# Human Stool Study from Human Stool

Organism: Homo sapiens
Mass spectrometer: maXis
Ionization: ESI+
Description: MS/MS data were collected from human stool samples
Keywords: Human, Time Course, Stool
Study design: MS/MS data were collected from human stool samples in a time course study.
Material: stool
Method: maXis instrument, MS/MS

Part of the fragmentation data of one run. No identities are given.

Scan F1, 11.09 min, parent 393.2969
393.2969	24
352.2008	11
351.2464	11
279.0872	10
265.2917	10
255.0833	11
190.1082	12
185.0156	15
174.9877	14
174.9017	11
170.9951	12
167.0325	12
167.0117	11
166.0574	18
157.9718	12
149.0238	100
140.9871	11
107.0560	12

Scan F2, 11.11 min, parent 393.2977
372.1465	11
350.2019	10
264.2679	12
259.0787	10
257.9680	10
206.0486	10
189.0064	19
174.9907	21
174.9440	11
173.0098	17
171.0312	11
167.0325	11
159.0281	16
158.9947	20
153.0210	11
150.0268	11
149.0242	100
145.0107	11

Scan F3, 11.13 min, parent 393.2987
313.1662	18
227.9919	15
223.0151	26
209.0845	18
199.0283	21
199.0011	22
196.0670	14
189.0074	35
185.0013	21
184.9894	23
177.0016	22
174.9897	37
173.0099	33
169.0473	18
158.9926	18
149.0237	100
142.9960	21
126.9654	19

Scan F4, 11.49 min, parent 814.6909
595.3545	8
595.2090	10
562.2979	8
488.8255	10
473.9281	7
456.9001	9
430.1490	7
395.9786	8
335.3725	8
295.0519	8
272.1039	8
259.1751	8
194.1495	10
185.1171	10
184.0735	100
174.0505	8
163.0025	8
158.9648	8

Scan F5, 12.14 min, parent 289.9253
271.8352	12
227.9502	19
223.9096	12
220.9097	12
208.8828	22
179.9983	11
179.8822	17
174.8984	16
158.8896	12
157.9239	12
136.9748	22
133.9680	44
129.9753	13
117.0283	14
115.9593	100
113.9652	16
109.8939	12
108.1072	14

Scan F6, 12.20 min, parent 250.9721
230.9183	10
195.9739	11
192.9912	10
192.9158	12
185.9271	11
174.9022	9
169.0239	15
167.9213	10
167.0784	9
149.9393	10
133.9702	38
116.9587	10
115.9595	100
114.9627	9
113.9591	17
104.9379	9
98.9904	11
95.0483	9

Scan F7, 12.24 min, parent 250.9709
218.9221	12
211.9874	12
206.8188	10
205.9695	10
203.8764	10
188.9337	10
170.9587	16
149.9050	10
135.9503	10
133.9678	17
132.9032	10
117.9937	16
117.9615	10
115.9595	100
113.9677	12
97.9938	15
96.9410	11
84.0842	12

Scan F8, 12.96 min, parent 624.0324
624.0341	6
622.0298	100
559.0252	3
558.0119	4
540.0043	16
509.1472	3
486.7487	3
477.9862	9
457.9580	3
415.9642	3
413.9781	4
411.9921	3
395.9072	3
393.9702	3
391.9714	3
351.9656	6
311.9511	4
247.9204	3

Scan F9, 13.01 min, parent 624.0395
622.0306	100
558.0226	7
540.0026	15
477.9887	9
475.9975	6
415.9745	6
413.9865	4
395.9690	4
393.9674	3
354.9400	6
351.9585	3
331.9650	2
287.9449	3
269.9319	3
248.9714	3
245.9402	3
226.9692	3
105.9946	2

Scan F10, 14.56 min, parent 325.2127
325.2122	100
285.2708	18
250.1786	11
246.1797	11
238.8836	11
235.1623	11
229.1174	11
214.0586	12
210.8773	11
189.1683	11
188.1445	13
167.1367	11
160.8874	12
155.1234	12
135.0452	12
121.0290	12
116.9678	11
111.0867	11

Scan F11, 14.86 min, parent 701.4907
389.2310	4
377.1148	4
375.2426	6
374.2322	24
373.2289	100
371.2527	6
371.1617	10
355.1845	4
351.2460	13
346.2370	4
328.2256	15
327.2950	4
327.2253	95
285.2931	3
271.1467	3
177.0789	3
169.0541	3
140.0699	3

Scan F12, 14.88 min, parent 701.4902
636.6761	6
401.2484	6
375.2254	10
374.2323	23
373.2302	100
373.1616	11
371.2538	7
351.3120	8
351.2563	16
328.9131	6
328.2311	31
327.2255	82
327.1094	7
321.2538	15
282.1729	7
253.1873	6
231.2892	7
184.8898	7

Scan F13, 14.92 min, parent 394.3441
394.3455	100
392.3262	10
379.2932	10
363.1493	10
323.2598	11
271.1270	11
264.2603	15
261.1559	10
223.0948	10
213.0187	10
209.1087	10
184.0726	18
179.0443	11
176.9890	10
167.9987	9
135.1048	9
134.0965	14
132.9880	10

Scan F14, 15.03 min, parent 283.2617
281.2386	23
228.8854	26
211.1380	42
205.0246	25
201.0591	36
183.1129	23
175.1534	25
144.0039	30
137.1230	26
135.9037	26
135.1113	28
135.1075	25
134.0959	100
130.0838	27
119.0885	27
111.0805	23
106.0699	26
101.9355	28

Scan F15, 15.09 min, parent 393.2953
391.1790	14
349.2176	12
319.2552	10
313.1589	15
307.0951	10
243.0804	11
207.0682	12
206.1217	10
199.0321	10
189.0083	11
186.9959	11
175.9937	11
174.9907	15
170.9952	20
154.0238	12
151.0338	11
149.0213	100
142.9940	21

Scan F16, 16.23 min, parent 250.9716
205.9337	13
186.9282	11
182.0845	12
174.8960	17
170.9907	12
170.9554	26
152.9326	11
150.9803	12
137.1419	12
133.9685	59
116.9531	13
115.9592	100
113.9616	19
99.9875	17
98.9923	11
97.9911	29
85.8983	13
75.9245	14

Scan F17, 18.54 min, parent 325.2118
325.2111	100
305.2332	10
296.0875	10
290.2066	10
271.8451	8
218.8906	10
215.1774	10
214.2483	8
211.8836	12
196.0876	9
191.1149	11
188.9976	11
187.0451	10
183.8860	8
179.1300	10
135.1142	8
95.0811	9
94.0701	11

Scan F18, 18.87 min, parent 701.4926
529.2874	6
422.2322	6
375.2377	15
374.2857	6
374.2329	45
373.2290	91
371.2546	13
371.2054	9
371.1740	18
329.2343	23
328.2300	30
327.2260	100
321.2290	7
264.9019	6
244.8436	6
200.2114	6
184.0796	6
105.9682	6

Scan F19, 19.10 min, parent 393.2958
393.2996	15
349.1918	15
315.1311	9
264.1524	10
230.1541	14
184.9794	16
184.0725	17
174.9859	13
171.0451	11
150.9789	9
150.0267	18
149.0223	100
145.0986	9
141.0228	10
140.9835	10
134.0955	10
88.9274	9
85.0199	9
